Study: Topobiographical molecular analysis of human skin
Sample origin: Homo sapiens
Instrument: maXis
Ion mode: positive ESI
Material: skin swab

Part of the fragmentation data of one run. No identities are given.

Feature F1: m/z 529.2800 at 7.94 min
529.2764 (100) 527.4663 (3) 501.8271 (3) 451.4126 (7) 450.4122 (20) 448.3512 (3) 429.2652 (3) 425.3248 (5) 405.3477 (8) 384.2370 (3) 343.3148 (2) 323.7389 (3) 321.2076 (2) 309.2768 (3) 271.2451 (2) 234.1868 (2) 221.1418 (3) 158.9670 (2) 145.1219 (3) 142.9381 (3) 135.1029 (3) 133.0884 (2)

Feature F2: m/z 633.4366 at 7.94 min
633.4303 (100) 631.4705 (25) 630.5275 (6) 630.4660 (7) 586.3182 (7) 554.4685 (7) 451.3958 (9) 419.3668 (7) 365.1311 (8) 361.7388 (9) 337.1392 (7) 311.1607 (7) 233.1752 (7) 173.1523 (7)

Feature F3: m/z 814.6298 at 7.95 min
814.6221 (100) 800.6025 (5) 798.6042 (8) 797.6106 (13) 757.0623 (5) 530.2719 (4) 529.2720 (7) 497.3744 (6) 483.2781 (5) 343.1637 (6) 177.1088 (5) 133.0862 (12) 125.1240 (6)

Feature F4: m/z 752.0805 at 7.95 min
752.0721 (100) 749.5291 (8) 749.4094 (8) 743.5538 (7) 670.4946 (5) 669.6300 (4) 614.2623 (4) 530.2855 (4) 529.2772 (9) 430.2915 (8) 384.3033 (4) 339.2452 (4) 314.2193 (4) 311.2133 (4) 251.1817 (4) 234.1929 (5) 231.1953 (7) 175.1309 (7) 174.1662 (4) 173.1490 (9) 115.1133 (6) 115.0796 (4)

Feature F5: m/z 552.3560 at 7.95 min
508.2914 (15) 507.2933 (26) 471.3647 (15) 464.4011 (9) 429.3440 (13) 428.3431 (50) 427.3364 (100) 427.1834 (11) 358.3451 (11) 328.2007 (9) 327.2027 (34) 313.3087 (30) 269.2836 (16) 265.1580 (9) 221.1386 (11) 161.1099 (11) 161.0721 (9) 141.1568 (9) 141.1119 (9) 135.1010 (11) 133.0844 (25) 131.0914 (10)

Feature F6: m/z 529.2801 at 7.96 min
529.2769 (100) 527.2568 (3) 526.2666 (3) 510.4325 (4) 509.4322 (7) 508.4271 (2) 451.4153 (8) 450.4157 (19) 446.2996 (3) 425.3137 (2) 407.3140 (3) 405.3488 (5) 405.2887 (2) 351.6985 (4) 285.1721 (3) 239.1505 (2) 142.9387 (3)

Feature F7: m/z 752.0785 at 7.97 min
752.0745 (100) 750.4149 (6) 749.4053 (12) 743.5528 (6) 743.0665 (7) 721.9442 (5) 529.2812 (9) 446.3163 (6) 372.2472 (5) 365.1283 (6) 353.1765 (5) 328.2478 (4) 290.7273 (4) 289.2311 (7) 269.7202 (5) 234.1809 (6) 233.1740 (7) 231.1929 (12) 173.1521 (24) 133.0863 (5) 117.0901 (11) 115.1100 (12)

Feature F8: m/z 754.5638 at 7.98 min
754.5534 (100) 752.9846 (6) 752.5793 (63) 752.4265 (7) 752.0767 (80) 751.9920 (6) 751.5715 (93) 751.4559 (6) 745.5383 (10) 743.5561 (9) 679.4511 (5) 620.4321 (5) 534.1722 (5) 529.2680 (11) 444.8344 (6) 240.7430 (6) 233.1725 (15) 231.1932 (8) 199.1220 (6) 173.1518 (24) 117.0887 (8) 115.1073 (9)

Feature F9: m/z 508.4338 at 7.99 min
465.4047 (6) 464.4022 (8) 463.3985 (16) 429.3409 (15) 428.3402 (21) 427.3374 (100) 357.3335 (8) 314.3102 (8) 313.3094 (11) 284.1760 (9) 283.1742 (45) 269.2776 (7) 239.1461 (8) 225.2532 (5) 221.1375 (10) 195.1196 (6) 178.1134 (5) 177.1102 (36) 155.1796 (8) 134.0868 (11) 133.0852 (43) 117.0891 (8)

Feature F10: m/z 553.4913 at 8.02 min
553.4836 (11) 551.4496 (5) 507.4542 (10) 507.2887 (5) 485.3797 (7) 473.3740 (5) 472.3678 (40) 471.3646 (100) 470.5640 (4) 469.9999 (4) 466.8504 (6) 466.7044 (7) 436.7614 (8) 428.3513 (5) 427.3433 (8) 427.3089 (6) 318.2638 (6) 295.9583 (6) 285.0172 (6) 175.0014 (6) 137.9718 (7) 127.1491 (7)

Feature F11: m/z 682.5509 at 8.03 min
682.5480 (100) 666.5144 (25) 665.5169 (17) 657.9709 (9) 642.1203 (8) 604.4502 (6) 603.4381 (15) 581.4647 (9) 574.2960 (6) 573.3010 (9) 415.2657 (9) 387.2472 (8) 384.3631 (6) 366.1335 (16) 365.1399 (28) 351.9066 (9) 337.1065 (22) 311.1920 (9) 251.8878 (9) 177.1098 (17) 164.1700 (8) 123.1149 (10)

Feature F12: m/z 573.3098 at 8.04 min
570.4682 (44) 495.4379 (100) 494.4475 (78) 493.3444 (58) 470.3449 (61) 453.3520 (50) 445.1108 (56) 429.9900 (53) 425.3071 (64) 365.1210 (44) 325.2643 (56) 318.2452 (56) 283.1660 (56) 262.2472 (58) 239.0877 (53) 195.0558 (64) 145.1194 (81) 142.9364 (75) 115.1050 (67)

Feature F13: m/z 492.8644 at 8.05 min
492.8602 (100) 490.8907 (26) 490.3803 (28) 485.3505 (11) 484.8477 (27) 484.3470 (89) 482.8740 (11) 482.3696 (21) 481.8666 (60) 301.2154 (20) 298.7417 (21) 291.2148 (12) 272.1965 (18) 243.1734 (24) 241.1935 (11) 231.1935 (11) 214.1536 (11) 175.1318 (11) 174.1489 (10) 173.1514 (47) 117.0905 (19) 115.1088 (20)

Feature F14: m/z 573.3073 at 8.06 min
573.3016 (100) 495.4503 (11) 494.5142 (5) 494.4433 (24) 493.3535 (5) 485.3258 (5) 469.3556 (7) 465.7432 (6) 454.7729 (6) 453.3640 (4) 449.3819 (4) 449.3271 (5) 365.1221 (5) 361.2817 (4) 283.1676 (9) 262.1187 (6) 243.9495 (5) 239.0863 (8) 195.0693 (5) 193.0420 (5) 142.9375 (21) 133.0887 (6)

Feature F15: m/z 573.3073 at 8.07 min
573.3023 (100) 571.3966 (7) 537.0070 (7) 496.4462 (5) 494.4432 (23) 494.3567 (6) 493.4011 (5) 471.3596 (6) 469.3503 (9) 450.3874 (4) 440.4594 (6) 361.2695 (4) 337.0938 (4) 239.0802 (7) 229.9528 (6) 195.1194 (6) 166.9433 (6) 155.0931 (8) 151.0346 (6) 142.9389 (6) 141.1569 (6) 133.0816 (7)

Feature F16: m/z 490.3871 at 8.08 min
485.3530 (6) 484.8498 (31) 484.3483 (56) 483.3737 (6) 482.8709 (18) 482.3705 (27) 481.8710 (100) 405.3218 (9) 299.7297 (6) 298.7428 (10) 289.2354 (7) 272.6956 (7) 269.7173 (13) 243.1758 (13) 231.1939 (12) 214.1552 (14) 185.1353 (10) 175.1310 (6) 174.1567 (6) 173.1514 (38) 117.0913 (11) 115.1106 (12)

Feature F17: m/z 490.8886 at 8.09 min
490.8819 (20) 485.3419 (30) 484.8506 (79) 484.3466 (100) 483.8731 (15) 482.8750 (46) 482.3689 (83) 481.8714 (91) 301.7122 (13) 299.2446 (12) 298.7421 (13) 289.2353 (27) 272.1957 (23) 270.2189 (14) 243.1725 (30) 241.2008 (14) 233.1714 (14) 231.1943 (41) 214.1554 (36) 173.1533 (78) 117.0916 (17) 115.1115 (38)

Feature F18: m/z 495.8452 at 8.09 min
495.8408 (69) 493.8677 (21) 493.3600 (64) 492.8622 (100) 485.3462 (48) 484.8501 (36) 484.3481 (66) 429.2726 (15) 389.2416 (11) 347.2881 (11) 301.2223 (13) 277.1182 (10) 272.7015 (18) 243.1777 (24) 233.1733 (16) 231.1938 (11) 214.1562 (24) 175.1359 (11) 174.1583 (13) 173.1513 (19) 117.0882 (16) 115.1118 (19)

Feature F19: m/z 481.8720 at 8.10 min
481.8710 (100) 463.3993 (24) 463.3607 (15) 407.3058 (12) 383.3261 (16) 347.2776 (27) 298.7375 (16) 289.2343 (35) 269.7148 (46) 243.1761 (21) 233.1767 (37) 231.1939 (28) 214.1547 (31) 212.1759 (21) 193.1417 (26) 175.1279 (20) 174.1538 (26) 173.1524 (83) 141.1110 (15) 117.0903 (32) 115.1097 (36) 115.0739 (15)

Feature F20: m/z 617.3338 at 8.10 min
617.3309 (100) 615.4216 (7) 599.4720 (5) 538.4631 (19) 538.3764 (6) 513.3639 (10) 498.3780 (5) 498.2667 (6) 497.3809 (16) 481.4142 (6) 414.2935 (5) 317.2392 (5) 287.1497 (7) 283.1144 (7) 251.1694 (5) 239.0889 (12) 206.0409 (6) 196.0621 (5) 184.8874 (5) 135.0823 (5) 125.9394 (5) 101.0636 (5)

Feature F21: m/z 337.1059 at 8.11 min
337.1031 (100) 335.2259 (5) 335.1836 (4) 271.0555 (5) 252.1251 (5) 199.1812 (5) 185.0361 (5) 135.1008 (5) 135.0638 (5)

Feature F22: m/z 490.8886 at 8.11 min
484.3545 (17) 481.8656 (11) 463.3589 (27) 429.2791 (12) 407.2941 (15) 405.3156 (11) 389.2638 (12) 359.2630 (13) 291.2132 (11) 289.2369 (18) 272.1892 (17) 243.1740 (17) 233.1725 (26) 231.1934 (57) 214.1538 (29) 185.1320 (17) 175.1327 (37) 173.1526 (100) 159.1352 (15) 117.0888 (17) 116.1143 (16) 115.1109 (61)

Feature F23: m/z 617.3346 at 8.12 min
617.3297 (100) 615.4465 (4) 615.2964 (4) 573.4121 (3) 572.4434 (4) 539.4700 (11) 538.4635 (20) 537.4164 (6) 537.3724 (5) 513.3698 (6) 498.3771 (3) 497.3848 (4) 494.4265 (4) 493.3905 (4) 327.2046 (4) 265.1024 (5) 243.1227 (3) 239.0945 (3) 209.0627 (3) 142.9387 (4) 119.0115 (3) 107.0067 (4)

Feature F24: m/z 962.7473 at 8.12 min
962.7397 (100) 954.9234 (2) 947.7091 (2) 945.7087 (3) 909.5085 (2) 769.2124 (2) 661.3326 (2) 618.3325 (3) 617.3323 (4) 522.3928 (2) 348.2805 (3) 347.2789 (4) 329.1961 (2) 289.2383 (3) 233.1769 (2) 231.1942 (6) 200.8543 (2) 175.1281 (2) 173.1531 (8) 147.9234 (2) 141.1287 (2) 117.0890 (3)

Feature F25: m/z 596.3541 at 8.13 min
594.5027 (3) 550.4004 (4) 518.3992 (4) 517.3989 (11) 516.3950 (30) 515.3906 (100) 471.3636 (5) 299.2895 (3) 221.1333 (6)

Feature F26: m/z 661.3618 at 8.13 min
661.3588 (100) 617.3024 (5) 616.4509 (9) 609.4536 (6) 608.9580 (5) 582.5076 (7) 581.3918 (9) 574.3244 (7) 543.4007 (6) 542.4111 (17) 541.4058 (20) 538.4688 (17) 336.3299 (6) 303.1853 (5) 283.1059 (5) 265.1034 (6) 243.1835 (5) 239.0849 (11) 221.0682 (5) 105.0700 (6) 96.9256 (5) 91.0570 (6)

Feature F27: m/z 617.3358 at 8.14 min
617.3316 (100) 573.4167 (4) 572.4146 (6) 539.4681 (6) 538.4675 (16) 537.4370 (9) 513.3785 (5) 497.3790 (8) 405.2903 (3) 343.3315 (4) 299.2734 (6) 277.9298 (4) 243.1276 (3) 221.1391 (4) 221.0682 (3) 193.0392 (4) 151.0325 (4) 141.1594 (3) 133.0866 (4) 117.0933 (3) 101.0596 (3) 95.0982 (4)

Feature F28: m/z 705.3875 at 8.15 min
705.3834 (100) 703.4910 (16) 688.6716 (9) 625.4399 (8) 618.3319 (8) 617.3237 (16) 605.4603 (8) 586.4361 (20) 585.4357 (22) 582.4938 (12) 404.2943 (9) 390.2627 (8) 365.1332 (23) 361.2857 (13) 272.1990 (9) 247.1525 (12) 239.0835 (8) 231.2028 (11) 158.9622 (8) 142.9365 (8) 133.0909 (8) 105.0353 (12)

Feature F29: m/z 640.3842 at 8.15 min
598.4065 (5) 596.9143 (4) 594.9393 (5) 594.4302 (5) 586.9065 (4) 586.4731 (5) 561.4238 (12) 560.4216 (37) 559.4191 (100) 516.3994 (19) 515.3910 (28) 388.2817 (4) 349.1882 (5) 327.7547 (4) 283.1646 (4) 272.7077 (5) 226.9509 (4) 207.9172 (4) 186.1140 (5) 176.1398 (5) 154.0945 (4) 137.1048 (5)

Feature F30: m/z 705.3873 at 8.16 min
705.3828 (100) 685.5078 (5) 626.5241 (7) 625.4853 (7) 586.4326 (14) 585.4351 (34) 583.4818 (6) 582.4803 (9) 549.8356 (5) 542.3971 (6) 463.3095 (5) 414.9126 (5) 366.1407 (6) 365.1361 (21) 333.7711 (5) 327.1357 (6) 311.2977 (6) 303.1469 (5) 287.1563 (5) 243.9434 (5) 243.1553 (5) 239.0795 (5)

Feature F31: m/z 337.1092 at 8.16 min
337.1045 (100) 335.1293 (5) 107.9651 (6)

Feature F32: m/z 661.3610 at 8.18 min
661.3560 (100) 641.3703 (2) 582.4824 (7) 581.4583 (4) 542.4093 (6) 541.4050 (17) 534.8846 (2) 493.3377 (2) 387.3501 (2) 379.7798 (2) 287.1478 (3) 283.1073 (4) 265.1021 (7) 239.0821 (3) 214.1640 (3) 199.9645 (2) 195.0914 (2) 195.0556 (4) 175.1357 (3) 146.1127 (2) 142.9359 (3) 133.0907 (2)

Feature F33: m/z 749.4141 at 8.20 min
749.4079 (100) 743.0601 (4) 662.3405 (4) 661.3486 (5) 649.4722 (5) 648.4691 (6) 630.4614 (12) 629.4555 (20) 443.8410 (4) 299.2420 (5) 298.7357 (9) 289.2348 (5) 272.1949 (4) 269.7187 (11) 241.1973 (5) 233.1753 (4) 231.1925 (15) 214.1508 (6) 175.1329 (5) 173.1526 (22) 117.0901 (5) 115.1099 (11)

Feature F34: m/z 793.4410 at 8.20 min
793.4355 (100) 707.3909 (8) 705.3693 (19) 694.5031 (6) 693.4973 (16) 692.5010 (15) 691.4912 (6) 674.4910 (12) 673.4757 (33) 670.5383 (7) 647.4772 (5) 586.4464 (5) 585.4342 (7) 503.7706 (6) 382.3218 (6) 283.1159 (8) 245.1277 (5) 237.0645 (6) 215.1689 (6) 204.0278 (5) 192.9480 (5) 142.9410 (6)

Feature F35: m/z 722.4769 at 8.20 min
719.4904 (4) 662.9479 (7) 647.4614 (10) 645.5185 (5) 644.5160 (11) 643.5213 (52) 642.9493 (5) 642.5139 (100) 629.5185 (5) 628.5173 (7) 627.5221 (31) 626.5154 (41) 625.4859 (12) 612.1647 (7) 603.4510 (14) 599.4830 (6) 598.4790 (9) 505.1505 (6) 447.8669 (7) 365.1231 (5) 231.1752 (8) 195.0192 (7)

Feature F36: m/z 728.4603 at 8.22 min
726.5875 (6) 650.4623 (8) 649.4839 (8) 648.4754 (46) 647.4693 (91) 644.5323 (6) 643.4990 (5) 627.5175 (7) 626.5446 (7) 606.4565 (8) 605.4432 (16) 604.4476 (38) 603.4434 (100) 546.3353 (5) 545.3552 (6) 337.0993 (6) 334.9781 (4) 243.1739 (4) 217.1796 (7) 173.1288 (5) 159.1301 (5) 145.1236 (5)

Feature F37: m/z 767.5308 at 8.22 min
765.5814 (10) 765.3792 (44) 705.3746 (7) 691.4993 (55) 688.5485 (7) 687.5399 (39) 686.5432 (100) 672.5494 (14) 671.5483 (25) 670.5438 (54) 647.4655 (44) 643.5236 (9) 642.5140 (14) 630.4664 (8) 543.4904 (7) 472.2664 (7) 460.7283 (7) 411.2878 (8) 366.1349 (6) 341.0752 (8) 269.7083 (9) 124.0832 (9)

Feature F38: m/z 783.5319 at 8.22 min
781.3563 (11) 753.5220 (7) 707.4626 (14) 692.5136 (10) 691.4974 (98) 689.5412 (14) 688.5449 (7) 687.5427 (69) 686.5405 (100) 665.9210 (7) 405.3221 (7) 381.1181 (7) 347.1235 (8) 311.3012 (7) 245.1342 (7) 241.1999 (8) 231.1996 (8) 214.8397 (6) 195.1472 (8) 148.9479 (6) 133.0876 (6) 117.0932 (6)

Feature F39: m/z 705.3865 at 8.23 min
705.3835 (100) 626.5189 (3) 625.4894 (13) 604.4363 (4) 603.4363 (3) 587.4335 (5) 586.4375 (10) 585.7411 (3) 585.4322 (29) 559.4530 (3) 493.3460 (3) 455.2440 (3) 406.2953 (3) 365.1320 (9) 338.1076 (4) 287.1475 (3) 282.2768 (3) 256.9992 (3) 195.0591 (3) 177.1096 (4) 151.0371 (3) 107.0087 (3)

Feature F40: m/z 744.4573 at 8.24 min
738.7776 (4) 649.4829 (11) 648.4713 (35) 647.4689 (100) 647.3701 (4) 629.4536 (9) 427.3522 (4) 349.2530 (5) 328.2640 (6) 298.7392 (6) 272.2021 (5) 250.1998 (5) 239.1571 (3) 233.1717 (5) 231.1932 (5) 214.1581 (3) 189.0438 (3) 185.1344 (5) 175.1335 (9) 173.1567 (6) 117.0898 (3) 95.0827 (3)

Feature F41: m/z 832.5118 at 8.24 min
815.5575 (4) 757.5356 (5) 751.4915 (4) 750.4072 (8) 749.4135 (7) 738.5328 (7) 737.5267 (14) 736.5242 (34) 736.3141 (3) 735.5234 (100) 731.5736 (8) 730.5687 (4) 717.5074 (13) 691.4833 (4) 659.4365 (3) 586.3813 (4) 523.4197 (3) 338.1149 (4) 324.2079 (3) 232.0590 (4) 215.1604 (5) 157.1201 (3)

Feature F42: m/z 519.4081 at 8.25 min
519.4035 (76) 513.8723 (10) 513.3706 (25) 511.8911 (23) 511.3926 (55) 510.8911 (100) 356.7835 (8) 327.7646 (7) 301.2112 (6) 299.2359 (6) 298.7386 (8) 289.2359 (7) 272.1903 (8) 269.7145 (11) 243.1756 (7) 241.1989 (7) 233.1752 (9) 231.1966 (19) 214.1527 (8) 173.1522 (43) 117.0898 (17) 115.1107 (23)

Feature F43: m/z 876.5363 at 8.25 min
793.4415 (7) 782.5414 (7) 781.6129 (6) 781.5529 (19) 780.5508 (36) 779.5475 (100) 776.5917 (10) 775.5860 (10) 754.5099 (5) 752.5049 (6) 751.4982 (6) 722.5261 (4) 673.4850 (7) 663.7574 (5) 619.4423 (4) 475.3259 (5) 377.1924 (5) 272.1922 (5) 246.1873 (5) 133.0976 (5) 117.0523 (5) 97.0645 (5)

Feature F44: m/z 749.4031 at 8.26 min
749.4057 (100) 744.0609 (8) 743.0579 (9) 649.4708 (9) 648.4706 (12) 647.4674 (6) 630.4678 (10) 629.4556 (30) 406.2991 (7) 298.7361 (10) 283.1157 (7) 272.1973 (6) 270.7320 (5) 270.2178 (6) 269.7163 (14) 243.1734 (10) 232.2031 (5) 231.1921 (6) 189.1476 (9) 175.1332 (10) 173.1521 (21) 115.1099 (6)

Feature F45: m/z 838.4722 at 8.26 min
835.5977 (34) 778.2477 (24) 757.5632 (53) 749.4232 (54) 738.5270 (41) 736.5214 (28) 719.5085 (39) 718.5140 (53) 717.5105 (100) 715.5529 (36) 705.3834 (26) 684.3367 (30) 673.4800 (21) 670.8036 (26) 629.4182 (24) 598.9944 (25) 519.3972 (26) 369.8457 (30) 301.2183 (26) 283.1175 (24) 269.1991 (24) 243.1135 (24)

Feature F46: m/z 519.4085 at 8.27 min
519.4034 (65) 513.8711 (25) 513.3677 (38) 512.3914 (11) 511.8954 (20) 511.3929 (56) 510.8907 (100) 347.2721 (7) 327.7590 (11) 301.2124 (6) 298.7375 (9) 272.1949 (6) 270.2184 (6) 269.7176 (12) 243.1750 (7) 233.1722 (8) 231.1933 (16) 214.1525 (13) 175.1321 (10) 173.1521 (51) 117.0892 (8) 115.1105 (19)

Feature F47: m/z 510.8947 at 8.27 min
510.8892 (75) 505.3471 (13) 464.8259 (12) 429.2829 (18) 405.3167 (13) 347.2882 (14) 330.2475 (17) 299.2422 (21) 298.7382 (20) 289.2347 (14) 272.1963 (17) 270.7146 (13) 270.2154 (18) 269.7158 (34) 251.1873 (12) 233.1749 (17) 231.1943 (36) 214.1539 (23) 174.1531 (12) 173.1531 (100) 117.0900 (41) 115.1098 (56)

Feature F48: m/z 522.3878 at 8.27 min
522.3817 (100) 520.4080 (25) 519.9064 (47) 519.4025 (62) 514.3702 (19) 513.8678 (33) 513.3682 (69) 512.3978 (19) 511.8925 (42) 511.3906 (99) 510.8919 (66) 429.2785 (11) 272.6993 (12) 272.1958 (20) 269.7162 (27) 243.1743 (16) 241.1987 (12) 231.1919 (11) 214.1532 (24) 173.1525 (61) 117.0898 (14) 115.1098 (34)

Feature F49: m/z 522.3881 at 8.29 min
522.3842 (100) 520.4054 (19) 519.9062 (87) 519.4040 (46) 514.3731 (15) 513.8719 (41) 513.3682 (72) 511.8932 (35) 511.3933 (74) 510.8919 (61) 347.2841 (12) 330.2357 (11) 301.2153 (14) 298.7372 (12) 289.2370 (12) 243.1749 (33) 233.1726 (15) 231.1948 (24) 214.1533 (19) 173.1520 (95) 117.0896 (19) 115.1097 (32)

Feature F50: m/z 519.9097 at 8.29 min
519.9066 (36) 514.3682 (13) 513.8695 (25) 513.3687 (48) 511.8932 (25) 511.3923 (87) 510.8910 (100) 330.2357 (9) 327.7577 (11) 299.2373 (12) 298.7376 (16) 272.1938 (11) 270.2221 (10) 243.1745 (17) 233.1711 (13) 231.1940 (19) 214.1530 (11) 175.1294 (9) 174.1560 (11) 173.1512 (38) 117.0897 (16) 115.1103 (18)

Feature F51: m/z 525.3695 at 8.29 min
525.3626 (46) 523.3889 (20) 522.8838 (47) 522.3816 (100) 521.8800 (67) 514.8724 (15) 514.3684 (25) 513.8704 (52) 513.3675 (30) 486.8380 (8) 330.2363 (17) 311.2221 (10) 272.7094 (7) 243.1764 (11) 231.1947 (17) 214.1528 (16) 185.1316 (15) 174.1654 (7) 173.1523 (10) 157.1125 (8) 117.0888 (8) 115.1096 (11)

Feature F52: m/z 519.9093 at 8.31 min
519.9064 (37) 514.3671 (7) 513.8682 (25) 513.3679 (38) 512.3994 (9) 511.8921 (20) 511.3917 (66) 510.8925 (100) 347.2777 (7) 327.7562 (13) 301.2148 (13) 299.2440 (7) 298.7418 (15) 289.2338 (9) 272.1941 (11) 269.7170 (18) 231.1942 (13) 214.1527 (9) 175.1321 (11) 173.1519 (47) 117.0899 (19) 115.1108 (17)

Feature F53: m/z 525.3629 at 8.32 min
525.3591 (65) 523.3874 (13) 522.8854 (50) 522.3827 (100) 521.8810 (43) 521.8195 (10) 518.9124 (9) 514.8668 (13) 514.3735 (31) 513.8694 (34) 513.3691 (26) 506.8636 (10) 302.2181 (14) 301.2127 (15) 272.1949 (11) 243.1750 (8) 231.1965 (13) 214.1544 (8) 185.1304 (9) 173.1537 (26) 116.1356 (8) 115.1093 (32)

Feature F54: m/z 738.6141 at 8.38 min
738.6069 (17) 721.5803 (17) 642.5240 (3) 574.6209 (3) 506.4204 (4) 505.4103 (7) 434.3483 (3) 433.3488 (10) 362.2996 (5) 361.2888 (21) 337.1011 (3) 291.2348 (4) 290.2387 (10) 289.2363 (39) 257.2552 (4) 234.1776 (3) 218.1776 (4) 217.1793 (20) 173.1522 (7) 146.1245 (19) 145.1217 (100) 122.0232 (3)

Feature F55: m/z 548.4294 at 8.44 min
548.4257 (100) 543.3772 (7) 542.8989 (5) 542.3940 (17) 541.4102 (7) 540.9150 (24) 540.4148 (50) 539.9143 (62) 445.8166 (5) 356.7801 (5) 308.2394 (4) 301.2254 (5) 289.2420 (6) 282.2814 (8) 272.1967 (6) 269.7241 (8) 243.1738 (7) 233.1786 (4) 231.1991 (5) 173.1515 (13) 117.0910 (11) 115.1114 (7)

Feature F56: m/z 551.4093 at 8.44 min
551.4036 (94) 549.5054 (19) 549.4315 (44) 548.9258 (100) 548.5028 (19) 548.4245 (89) 543.3828 (13) 542.8912 (22) 542.3900 (49) 541.4299 (20) 540.9164 (37) 540.4153 (75) 539.9122 (75) 330.7488 (12) 299.2392 (12) 282.2789 (12) 269.7203 (13) 233.1749 (12) 231.1957 (21) 173.1523 (32) 117.0878 (22) 115.1093 (14)

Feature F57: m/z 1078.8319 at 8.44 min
1078.8177 (100) 1075.7533 (7) 1074.5901 (7) 1062.7916 (5) 617.8651 (6) 553.0150 (7) 385.7783 (7) 353.1764 (6) 291.2406 (7) 289.2320 (5) 283.2715 (7) 272.9308 (7) 232.1862 (6) 231.1938 (6) 202.8653 (6) 173.1519 (12) 117.0889 (6) 115.1095 (7)

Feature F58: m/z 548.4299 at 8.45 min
548.4239 (100) 543.3893 (5) 542.8882 (14) 542.3879 (27) 541.4142 (7) 540.9127 (17) 540.4130 (60) 539.9109 (79) 301.2118 (5) 298.7370 (9) 291.2118 (8) 289.2349 (5) 272.7020 (4) 272.1960 (6) 269.7173 (8) 233.1735 (8) 231.1943 (9) 175.1288 (5) 174.1558 (5) 173.1524 (26) 117.0885 (9) 115.1108 (14)

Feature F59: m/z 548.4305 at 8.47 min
548.4248 (100) 543.3909 (6) 542.8892 (17) 542.3895 (34) 541.4141 (8) 540.9144 (18) 540.4130 (63) 539.9115 (64) 327.7559 (6) 301.2161 (6) 298.7401 (9) 272.1923 (6) 269.7171 (9) 243.1740 (8) 241.1981 (5) 233.1722 (6) 231.1932 (15) 214.1533 (7) 175.1318 (6) 173.1514 (27) 117.0895 (10) 115.1107 (13)

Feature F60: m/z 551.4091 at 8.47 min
551.4035 (100) 549.4266 (29) 548.9268 (58) 548.4248 (52) 543.3914 (7) 542.8890 (32) 542.3891 (36) 540.9129 (28) 540.4133 (57) 539.9111 (41) 301.2164 (7) 298.7385 (8) 272.1956 (13) 269.7179 (12) 243.1723 (12) 233.1713 (7) 231.1938 (20) 214.1548 (15) 175.1311 (10) 173.1515 (36) 117.0890 (16) 115.1097 (14)

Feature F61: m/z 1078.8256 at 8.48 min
1078.8176 (100) 1074.4709 (2) 1062.7544 (2) 1061.7676 (3) 1052.7174 (2) 842.8005 (2) 841.0121 (2) 697.5315 (2) 694.9661 (2) 569.3520 (2) 481.3738 (2) 423.3372 (3) 406.3187 (2) 404.8252 (2) 348.2907 (2) 289.2328 (2) 275.8912 (2) 174.1591 (5) 173.1522 (6) 117.0931 (3) 115.1116 (3) 101.0944 (2)

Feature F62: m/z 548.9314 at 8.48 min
548.9258 (86) 543.3912 (12) 542.8901 (23) 542.3877 (40) 541.4152 (10) 540.9136 (32) 540.4124 (100) 539.9126 (94) 327.7581 (10) 301.2157 (12) 299.2424 (13) 298.7390 (13) 272.1947 (11) 269.7163 (17) 243.1746 (9) 233.1739 (12) 231.1926 (27) 214.1513 (9) 175.1284 (8) 173.1520 (36) 117.0900 (10) 115.1105 (27)

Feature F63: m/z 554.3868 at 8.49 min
554.3843 (35) 552.4725 (7) 552.4055 (22) 551.9063 (61) 551.4051 (100) 550.9042 (65) 550.7424 (5) 543.8929 (12) 543.3898 (18) 542.8922 (25) 542.3899 (22) 505.3326 (6) 330.2334 (5) 301.7197 (8) 301.2172 (5) 272.1926 (6) 243.1744 (14) 231.1929 (12) 214.1546 (9) 175.1277 (5) 173.1521 (15) 115.1111 (7)
